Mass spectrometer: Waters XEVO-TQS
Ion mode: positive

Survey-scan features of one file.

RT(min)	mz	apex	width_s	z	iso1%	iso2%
3.86	737.065	6.8e7	6	-	-	-
3.86	736.873	6.8e7	6	-	-	-
3.86	736.937	6.6e7	6	-	-	-
3.86	737.001	6.3e7	6	-	-	-
3.86	737.129	6.3e7	6	-	-	-
3.86	737.193	6.1e7	6	-	-	-
3.86	736.745	6.0e7	6	-	-	-
3.86	736.809	5.9e7	6	-	-	-
3.86	736.680	5.7e7	5	-	-	-
3.86	737.257	5.6e7	5	-	-	-
3.86	736.617	5.2e7	5	-	-	-
3.86	737.321	5.0e7	5	-	-	-
3.86	737.833	4.0e7	5	-	-	-
3.86	737.961	3.8e7	5	-	-	-
3.86	737.641	3.4e7	5	-	-	-
3.94	715.046	1.3e8	47	-	-	-
3.94	714.918	1.3e8	48	-	-	-
3.94	714.982	1.3e8	48	-	-	-
3.94	714.726	1.3e8	44	-	-	-
3.94	714.854	1.3e8	49	-	-	-
3.96	715.238	1.3e8	44	-	-	-
3.96	715.174	1.3e8	46	-	-	-
3.96	715.110	1.3e8	46	-	-	-
3.96	714.790	1.3e8	47	-	-	-
3.96	714.662	1.3e8	46	-	-	-
3.96	714.598	1.3e8	44	-	-	-
3.98	715.430	1.3e8	33	-	-	-
3.98	715.814	1.3e8	38	-	-	-
3.98	715.686	1.3e8	38	-	-	-
3.98	716.006	1.3e8	33	-	-	-
3.98	716.134	1.2e8	34	-	-	-
3.98	716.070	1.2e8	38	-	-	-
3.98	716.198	1.1e8	33	-	-	-
3.98	714.406	1.0e8	32	-	-	-
3.98	716.262	9.3e7	32	-	-	-
3.98	714.342	4.8e7	18	-	-	-
3.98	716.518	4.4e7	26	-	-	-
3.98	716.902	3.6e7	10	-	-	-
3.98	393.201	2.9e7	10	-	-	-
3.98	392.945	2.9e7	7	-	-	-
4.00	715.366	1.3e8	40	-	-	-
4.00	715.302	1.3e8	42	-	-	-
4.00	714.534	1.3e8	43	-	-	-
4.00	714.470	1.3e8	40	-	-	-
4.00	715.494	1.3e8	33	-	-	-
4.00	715.750	1.3e8	32	-	-	-
4.00	715.558	1.3e8	33	-	-	-
4.00	715.622	1.3e8	33	-	-	-
4.00	715.878	1.3e8	39	-	-	-
4.00	715.942	1.3e8	38	-	-	-
4.00	716.326	8.1e7	34	-	-	-
4.00	716.390	7.1e7	32	-	-	-
4.00	716.454	5.6e7	25	-	-	-
4.00	716.582	4.2e7	18	-	-	-
4.00	716.774	4.0e7	10	-	-	-
4.00	716.646	3.8e7	16	-	-	-
4.00	716.710	3.7e7	10	-	-	-
4.00	716.838	3.7e7	16	-	-	-
4.00	716.966	3.6e7	10	-	-	-
4.00	717.030	3.3e7	15	-	-	-
4.00	717.094	3.3e7	9	-	-	-
4.00	393.265	3.0e7	9	-	-	-
4.00	717.158	2.9e7	9	-	-	-
4.00	393.393	2.7e7	7	-	-	-
4.02	393.137	2.9e7	14	-	-	-
4.02	393.457	2.6e7	5	-	-	-
4.06	240.330	2.5e7	7	-	-	-
4.15	833.202	2.5e7	8	-	-	-
4.21	832.818	3.1e7	20	-	-	-
4.21	832.882	2.8e7	12	-	-	-
4.22	714.598	1.3e8	44	-	-	-
4.26	734.248	3.3e7	14	-	-	-
4.28	408.821	2.9e7	16	-	-	-
4.32	737.961	5.0e7	24	-	-	-
4.32	737.897	4.8e7	21	-	-	-
4.32	737.641	4.4e7	23	-	-	-
4.32	738.217	3.9e7	19	-	-	-
4.32	738.281	3.7e7	18	-	-	-
4.32	750.762	3.3e7	30	-	-	-
4.34	738.153	4.8e7	22	-	-	-
4.34	738.025	4.7e7	25	-	-	-
4.34	737.705	4.7e7	23	-	-	-
4.34	737.577	3.9e7	21	-	-	-
4.34	738.345	3.5e7	16	-	-	-
4.36	714.918	1.3e8	48	-	-	-
4.36	831.666	2.9e7	27	-	-	-
4.43	738.089	4.4e7	24	-	-	-
4.43	737.321	4.4e7	29	-	-	-
4.43	750.890	3.8e7	27	-	-	-
4.43	736.553	3.8e7	24	-	-	-
4.45	736.873	6.4e7	32	-	-	-
4.45	737.001	6.3e7	32	-	-	-
4.45	736.809	6.2e7	30	-	-	-
4.45	737.065	6.2e7	32	-	-	-
4.45	736.937	6.1e7	32	-	-	-
4.45	737.129	5.9e7	32	-	-	-
4.45	736.745	5.7e7	30	-	-	-
4.45	737.193	5.4e7	30	-	-	-
4.45	736.680	5.2e7	32	-	-	-
4.45	737.257	5.0e7	32	-	-	-
